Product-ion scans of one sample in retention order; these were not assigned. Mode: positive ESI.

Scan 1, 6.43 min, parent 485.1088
strong (>30%): 485.108
weak (<5%): 302.049 301.050 300.051 261.023 251.029 227.021 226.029 225.045

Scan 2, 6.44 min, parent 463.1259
strong (>30%): 300.051 299.050 281.038 225.027 223.047
medium (5-30%): 355.060 301.048 284.998 283.021 282.039 227.024 226.028 224.048 207.015

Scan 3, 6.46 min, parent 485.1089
strong (>30%): 485.107
weak (<5%): 381.176

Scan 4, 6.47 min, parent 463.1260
strong (>30%): 299.051 281.037 225.027 223.047
medium (5-30%): 355.060 301.050 300.052 297.069 284.996 282.041 226.027 207.014 167.035 149.023

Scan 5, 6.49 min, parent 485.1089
strong (>30%): 485.109
weak (<5%): 483.412 292.858

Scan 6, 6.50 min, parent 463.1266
strong (>30%): 300.049 299.049 225.027 223.047
medium (5-30%): 301.049 284.998 283.033 282.035 281.039 266.991 226.028 224.045 207.014 149.023

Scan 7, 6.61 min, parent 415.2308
strong (>30%): 331.207 313.195
medium (5-30%): 349.217 333.216 332.210 314.198 296.186 295.182 119.059
weak (<5%): 413.290 369.218 350.217

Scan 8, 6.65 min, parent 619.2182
strong (>30%): 619.219 540.004 532.208 477.984 472.222
medium (5-30%): 558.014 533.211 498.201 488.217 475.989 473.224 455.981 413.970 393.963

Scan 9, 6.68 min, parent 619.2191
strong (>30%): 558.016 540.005 532.208 477.985 472.222
medium (5-30%): 619.219 533.212 475.990 473.225 455.982 415.966 413.971 393.964 331.943

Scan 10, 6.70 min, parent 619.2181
strong (>30%): 558.015 540.004 477.986
medium (5-30%): 619.219 541.006 532.207 475.989 472.221 455.983 415.965 413.970 393.963 351.952 331.944

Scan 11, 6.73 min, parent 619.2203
strong (>30%): 558.016 540.004 477.986
medium (5-30%): 541.008 532.208 475.989 472.221 455.983 415.966 413.971 393.964 351.952 331.944 289.931

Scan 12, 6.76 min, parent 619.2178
strong (>30%): 558.015 540.004 477.985
medium (5-30%): 541.008 532.210 475.990 457.982 455.983 415.966 413.972 393.964 351.952 331.945
weak (<5%): 289.931

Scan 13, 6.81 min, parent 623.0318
strong (>30%): 623.031 540.004 477.986
medium (5-30%): 558.015 541.009 475.990 455.982 415.967 413.971 393.964 351.952 331.944 289.931
weak (<5%): 457.977

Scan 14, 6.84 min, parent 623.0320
strong (>30%): 623.031 540.004 477.985
medium (5-30%): 558.015 541.007 475.990 457.979 455.983 415.967 413.971 393.965 351.951 331.944 289.932

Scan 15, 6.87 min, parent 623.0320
strong (>30%): 623.032 540.004 477.985
medium (5-30%): 558.015 541.008 475.990 457.978 455.983 415.966 413.971 393.964 351.951 331.945
weak (<5%): 289.932

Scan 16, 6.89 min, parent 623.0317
strong (>30%): 623.032 540.004 477.986
medium (5-30%): 558.015 541.008 475.990 455.982 415.966 413.971 393.963 351.953 331.945
weak (<5%): 373.957 289.931

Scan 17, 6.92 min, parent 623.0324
strong (>30%): 623.032 540.004 477.985
medium (5-30%): 558.015 541.007 475.989 457.977 455.982 415.966 413.971 393.964 351.951 331.944 289.931

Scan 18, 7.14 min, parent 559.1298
strong (>30%): 559.130
weak (<5%): 559.421

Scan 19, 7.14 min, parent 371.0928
strong (>30%): 299.052 284.997 266.985
medium (5-30%): 355.064 300.051 286.990 285.998 281.042 268.967 267.987 169.014 167.034 149.024 73.016

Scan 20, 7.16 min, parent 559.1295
strong (>30%): 559.129
weak (<5%): 358.060 357.059 356.061 355.060 301.048 299.050 286.998 227.023 225.041 223.046

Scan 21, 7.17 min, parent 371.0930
strong (>30%): 299.050 284.997 266.985
medium (5-30%): 355.062 300.050 286.995 285.998 283.018 281.038 268.966 267.985 167.034 149.023 73.015

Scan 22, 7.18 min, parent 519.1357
strong (>30%): 299.050 281.039 167.034 149.022
medium (5-30%): 359.019 344.966 326.956 301.048 300.050 283.019 239.081 225.026 147.042 73.016

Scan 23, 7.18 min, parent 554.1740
strong (>30%): 356.061 355.061 299.050 284.997 225.027 223.047
medium (5-30%): 371.093 357.059 300.051 281.038 266.986 226.028 224.049 207.015

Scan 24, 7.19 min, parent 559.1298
strong (>30%): 559.129
weak (<5%): 358.059 357.059 301.046 299.050 286.997 284.997 227.023 226.029 225.029 223.045

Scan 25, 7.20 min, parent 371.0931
strong (>30%): 299.051 284.997 266.985
medium (5-30%): 303.008 300.051 286.993 285.997 283.020 281.039 268.966 167.035 149.024 91.029 73.015

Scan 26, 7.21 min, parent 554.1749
strong (>30%): 355.063 299.048 285.000 225.027 224.046 223.046
medium (5-30%): 372.090 356.061 285.996 281.040 266.986 226.026 184.868 80.914

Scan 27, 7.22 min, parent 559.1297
strong (>30%): 559.129
weak (<5%): 373.094 357.058 236.873 225.043 184.870 90.949

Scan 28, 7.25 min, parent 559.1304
strong (>30%): 559.128
weak (<5%): 377.191 357.057 356.827 184.872 128.929

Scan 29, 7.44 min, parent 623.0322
strong (>30%): 623.033 558.014 540.004 477.985
medium (5-30%): 541.006 475.990 455.983 415.965 413.971 393.964 351.952 331.944 289.931
weak (<5%): 457.979

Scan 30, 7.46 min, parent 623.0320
strong (>30%): 623.032 540.004 477.986
medium (5-30%): 558.015 541.006 475.988 457.980 455.982 415.965 413.970 393.963 351.951 331.944 289.932

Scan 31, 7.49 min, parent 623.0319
strong (>30%): 623.033 558.016 540.004 477.986
medium (5-30%): 541.004 475.990 457.978 455.982 415.966 413.971 393.964 351.950 331.944
weak (<5%): 478.986

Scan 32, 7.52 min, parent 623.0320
strong (>30%): 623.032 540.004 477.986
medium (5-30%): 558.014 541.007 475.990 457.977 455.982 415.966 413.971 393.964 351.952 331.944
weak (<5%): 289.930

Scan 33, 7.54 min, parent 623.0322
strong (>30%): 623.032 540.004 477.984
medium (5-30%): 558.016 541.008 475.989 457.978 455.982 415.966 413.970 393.963 351.952 331.944 289.930

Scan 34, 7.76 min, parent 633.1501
strong (>30%): 633.150
weak (<5%): 447.707 346.781 294.857 286.989 284.801 223.045 185.868 184.869 90.947

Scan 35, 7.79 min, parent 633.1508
strong (>30%): 633.150
weak (<5%): 361.020 358.059 357.059 356.061 355.063 301.048 300.052 299.053 286.996 284.999 225.040 223.048

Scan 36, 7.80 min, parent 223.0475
strong (>30%): 208.994 207.014 190.983
medium (5-30%): 210.994 209.995 208.016 196.958 191.984
weak (<5%): 214.971 192.983 169.014 151.002 132.989 73.015

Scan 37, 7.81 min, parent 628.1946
strong (>30%): 356.061 355.061 299.050 284.997 223.047
medium (5-30%): 371.093 359.020 357.059 300.050 285.997 281.039 266.986 225.027 224.049

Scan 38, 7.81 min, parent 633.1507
strong (>30%): 633.150
weak (<5%): 361.017 358.060 357.059 356.061 355.061 301.048 300.052 299.051 286.996 284.998 225.041 224.048 223.048

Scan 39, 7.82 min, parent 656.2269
strong (>30%): 371.092 356.062 355.060 223.049
medium (5-30%): 468.110 467.103 373.084 359.023 357.060 299.050 284.996 266.983 225.041 211.001

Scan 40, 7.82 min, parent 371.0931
strong (>30%): 299.050 284.997 268.966 266.986
medium (5-30%): 355.062 300.049 286.995 285.997 283.018 281.039 267.986 167.035 149.022 73.015

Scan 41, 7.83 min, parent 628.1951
strong (>30%): 356.062 355.061 299.051 284.997 223.047
medium (5-30%): 429.083 371.094 359.021 357.059 300.049 281.039 266.985 225.028 224.048

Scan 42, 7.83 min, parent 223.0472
strong (>30%): 208.994 207.015 190.982
medium (5-30%): 210.994 209.994 208.015 196.955 191.982 169.013 151.002
weak (<5%): 192.982 189.001 178.947 170.993

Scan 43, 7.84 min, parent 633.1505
strong (>30%): 633.150
weak (<5%): 357.056 356.061 355.060 301.049 285.000 284.800 184.870

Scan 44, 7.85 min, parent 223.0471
strong (>30%): 208.997 207.015 190.983
medium (5-30%): 211.001 209.992 208.019 192.982 116.944 114.926 96.909

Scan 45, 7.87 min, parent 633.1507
strong (>30%): 633.151
weak (<5%): 357.058 356.067 355.058 346.778 284.797 226.936 226.863 225.046 223.045 184.870 158.944

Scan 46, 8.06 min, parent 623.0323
strong (>30%): 623.032 540.003 477.985
medium (5-30%): 558.015 541.007 475.990 455.982 415.965 413.970 393.964 351.951 331.946
weak (<5%): 329.948 289.931

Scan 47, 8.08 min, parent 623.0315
strong (>30%): 623.032 540.004 477.985
medium (5-30%): 558.015 541.009 475.989 455.981 415.967 413.970 393.964 351.953 331.944 289.931
weak (<5%): 353.948

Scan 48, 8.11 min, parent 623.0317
strong (>30%): 623.032 540.003 477.986
medium (5-30%): 558.015 541.008 475.990 455.983 415.965 413.970 393.964 351.953 331.945 289.931
weak (<5%): 457.979

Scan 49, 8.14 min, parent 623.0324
strong (>30%): 623.032 540.004 477.986
medium (5-30%): 558.015 541.007 475.991 457.977 455.982 415.966 413.969 393.965 331.944 289.931
weak (<5%): 351.952

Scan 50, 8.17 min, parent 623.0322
strong (>30%): 623.032 540.004 477.986
medium (5-30%): 558.016 541.008 475.989 457.979 455.983 415.966 413.971 393.964 351.952 331.942 289.931

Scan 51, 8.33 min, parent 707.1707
strong (>30%): 707.171
weak (<5%): 431.081 429.089 371.093 361.016 360.018 359.018 357.060 356.061 355.060 299.052 284.998 223.048 184.870

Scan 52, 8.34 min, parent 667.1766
strong (>30%): 429.084 360.020 359.021 355.061 341.008
medium (5-30%): 361.018 299.051 284.996 239.080 225.027 221.069 167.034 149.022 73.015

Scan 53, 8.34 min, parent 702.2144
strong (>30%): 359.019 355.061 299.050 223.047
medium (5-30%): 429.083 371.093 360.021 357.059 356.061 341.010 297.071 284.998 281.039 225.028

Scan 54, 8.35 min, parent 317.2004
strong (>30%): 225.027 207.014
medium (5-30%): 299.048 283.019 227.023 226.030 223.047 208.015 169.079 145.078 135.055 119.060 105.043 81.040

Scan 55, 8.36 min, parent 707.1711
strong (>30%): 707.171
weak (<5%): 373.089 361.018 360.021 359.021 358.059 357.060 356.062 355.061 301.047 300.051 299.051 284.998 223.048

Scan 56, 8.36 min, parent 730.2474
strong (>30%): 541.119 468.097 467.097 359.023 355.062
medium (5-30%): 543.123 542.120 429.081 371.092 356.060 341.010 299.050 285.026 284.998

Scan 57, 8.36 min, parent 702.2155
strong (>30%): 359.020 356.062 355.061 299.050 223.048
medium (5-30%): 429.083 371.092 360.020 357.059 341.008 300.051 284.997 281.038 225.027

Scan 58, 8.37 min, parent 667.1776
strong (>30%): 360.021 359.020 341.008
medium (5-30%): 429.082 361.018 355.061 342.009 299.050 284.997 239.079 225.026 167.035 149.022 73.015

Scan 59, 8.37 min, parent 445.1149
strong (>30%): 360.021 359.019 342.987 341.008 324.975 225.026 167.035 149.022 147.043 73.016
medium (5-30%): 361.014 342.012 226.026 207.015

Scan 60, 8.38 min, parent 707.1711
strong (>30%): 707.170
weak (<5%): 361.018 359.018 357.057 356.061 355.063 301.048 300.052 299.050 286.997 284.996 225.041 224.050 223.050

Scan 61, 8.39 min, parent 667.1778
strong (>30%): 359.020 341.008 239.079
medium (5-30%): 622.023 429.084 360.020 355.060 342.006 299.051 284.996 284.801 225.027 167.034 149.021

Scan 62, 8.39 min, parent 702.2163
strong (>30%): 359.020 356.062 355.062 299.051 223.048
medium (5-30%): 429.079 371.094 360.017 341.010 300.053 284.997 284.801 225.029 184.869

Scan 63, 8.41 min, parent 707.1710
strong (>30%): 707.171
weak (<5%): 361.012 359.023 357.059 355.062 343.010 301.052 299.047 286.797 284.999 284.802 266.978 200.934 184.869

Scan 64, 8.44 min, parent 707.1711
strong (>30%): 707.170
weak (<5%): 447.707 446.710 357.064 356.062 355.060 353.796 301.046 300.046 284.801 281.038 225.043 200.932 184.869

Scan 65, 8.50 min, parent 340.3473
strong (>30%): 340.348 298.299 256.249
medium (5-30%): 299.303 257.254 238.237
weak (<5%): 338.331 180.154 128.084 107.059

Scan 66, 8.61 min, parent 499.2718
strong (>30%): 499.272
medium (5-30%): 252.861 184.868 162.886
weak (<5%): 497.278 346.774 302.782 284.806 226.940 90.949

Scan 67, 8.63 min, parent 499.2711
strong (>30%): 499.270
medium (5-30%): 284.803 184.868 162.886
weak (<5%): 438.188 323.129 321.860 302.822 285.800 252.864

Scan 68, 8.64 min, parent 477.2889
strong (>30%): 365.157 309.094 253.027
medium (5-30%): 461.255 310.096 284.802 254.031 184.870 176.992 148.097 147.094 140.046 90.946 80.918

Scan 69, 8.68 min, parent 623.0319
strong (>30%): 623.032 540.004
medium (5-30%): 558.015 541.006 477.985 475.989 457.977 455.981 415.968 413.970 393.964 351.950 331.944 289.931

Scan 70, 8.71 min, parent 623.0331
strong (>30%): 623.032 558.017 540.004 477.985
medium (5-30%): 541.007 475.989 457.980 455.984 415.966 413.970 393.965 351.952 331.943 289.931

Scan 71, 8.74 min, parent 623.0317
strong (>30%): 623.031 540.004 477.985
medium (5-30%): 558.015 541.007 475.989 457.977 455.982 415.968 413.972 393.963 351.952 331.944
weak (<5%): 290.916

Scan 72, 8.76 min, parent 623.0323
strong (>30%): 623.032 540.004 477.985
medium (5-30%): 558.014 541.005 475.989 455.981 415.966 413.972 393.963 353.949 351.952 331.944
weak (<5%): 289.931

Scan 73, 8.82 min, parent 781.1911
strong (>30%): 781.191
weak (<5%): 374.093 373.093 360.024 359.017 357.060 356.061 355.063 301.048 299.055 284.807 223.049 184.871 90.947

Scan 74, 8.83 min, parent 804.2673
strong (>30%): 542.117 541.118 467.100 359.048
medium (5-30%): 615.138 544.112 543.116 469.101 468.099 415.029 371.088 360.051 357.055 355.059

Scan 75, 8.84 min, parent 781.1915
strong (>30%): 781.191
medium (5-30%): 357.059
weak (<5%): 373.090 371.093 361.020 360.020 359.020 358.058 356.061 355.062 301.048 300.052 299.052 223.050

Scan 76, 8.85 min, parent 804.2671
strong (>30%): 543.118 542.119 541.118 468.100 467.098 359.049
medium (5-30%): 544.115 470.095 469.094 361.046 360.047 356.060 355.060 285.025

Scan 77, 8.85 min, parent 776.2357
strong (>30%): 371.093 359.020 356.061 355.061 299.050 223.047
medium (5-30%): 429.083 372.093 357.059 341.008 300.051 284.997 281.038 225.027

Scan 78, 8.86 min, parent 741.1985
strong (>30%): 359.020 299.050 281.038 167.034 149.022
medium (5-30%): 415.030 360.021 355.061 344.967 341.008 300.051 239.079 225.026 221.068

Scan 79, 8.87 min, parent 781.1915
strong (>30%): 781.191
medium (5-30%): 357.060 355.061
weak (<5%): 373.090 371.095 361.019 360.022 359.019 356.062 301.049 300.051 299.050 284.997 223.047

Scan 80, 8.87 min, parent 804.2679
strong (>30%): 543.117 542.119 541.118 468.097 467.097 359.048
medium (5-30%): 544.117 469.098 361.047 360.049 356.061 355.061 285.026 223.047

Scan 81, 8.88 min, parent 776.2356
strong (>30%): 371.093 359.019 356.062 355.061 299.050 223.047
medium (5-30%): 429.083 360.021 357.060 341.009 300.050 284.998 281.039 225.028

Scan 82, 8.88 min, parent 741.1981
strong (>30%): 359.020 299.050 281.039
medium (5-30%): 415.030 360.022 355.062 344.968 341.009 301.046 300.050 239.081 225.027 167.035 149.023

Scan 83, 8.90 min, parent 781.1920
strong (>30%): 781.191
weak (<5%): 360.029 358.063 357.056 356.061 355.060 352.791 342.765 299.051 286.000 284.800 225.043 206.875 184.872

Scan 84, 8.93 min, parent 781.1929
strong (>30%): 781.189
medium (5-30%): 357.058 284.804
weak (<5%): 445.112 431.077 372.099 361.018 359.019 356.059 355.059 301.044 300.050 299.052 216.905

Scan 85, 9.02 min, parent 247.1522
strong (>30%): 124.062
medium (5-30%): 165.093 148.064 120.053 107.033
weak (<5%): 83.031

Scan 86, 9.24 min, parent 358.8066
strong (>30%): 357.195 356.180 208.892 184.870

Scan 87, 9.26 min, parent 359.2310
strong (>30%): 359.230
medium (5-30%): 357.199 190.883 184.870
weak (<5%): 173.073

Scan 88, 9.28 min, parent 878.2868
strong (>30%): 543.121 542.118 541.120 467.097 433.071
medium (5-30%): 616.131 615.146 544.118 469.090 468.102 361.052 360.047 359.050 216.908

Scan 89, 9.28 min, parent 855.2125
strong (>30%): 855.210
medium (5-30%): 373.091 371.095 361.018 359.022 357.058 356.062 355.061 299.052
weak (<5%): 431.084 372.096 358.061 301.049 223.048

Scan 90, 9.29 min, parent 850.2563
strong (>30%): 371.093 356.061 355.061 299.050
medium (5-30%): 445.115 430.084 429.082 372.093 359.021 357.059 297.071 284.997 281.038 223.047

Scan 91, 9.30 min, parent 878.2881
strong (>30%): 542.120 541.120 467.098 433.070 359.048
medium (5-30%): 615.140 544.121 543.117 469.095 468.100 435.069 434.071 355.062 299.048

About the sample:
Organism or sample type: Cyanobacteria
Mass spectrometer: maXis
Study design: Cyanobacteria crude extracts and solid-phase extraction (SPE) fractions were analysed by LC-MS/MS for molecular networking. The runs include extracts, fractions, pooled QC and methanol blanks, with no designed comparison between conditions.
Method: C18 reversed phase, ESI, maXis Q-TOF
Project: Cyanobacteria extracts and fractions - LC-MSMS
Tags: Cyanobacteria
Accession: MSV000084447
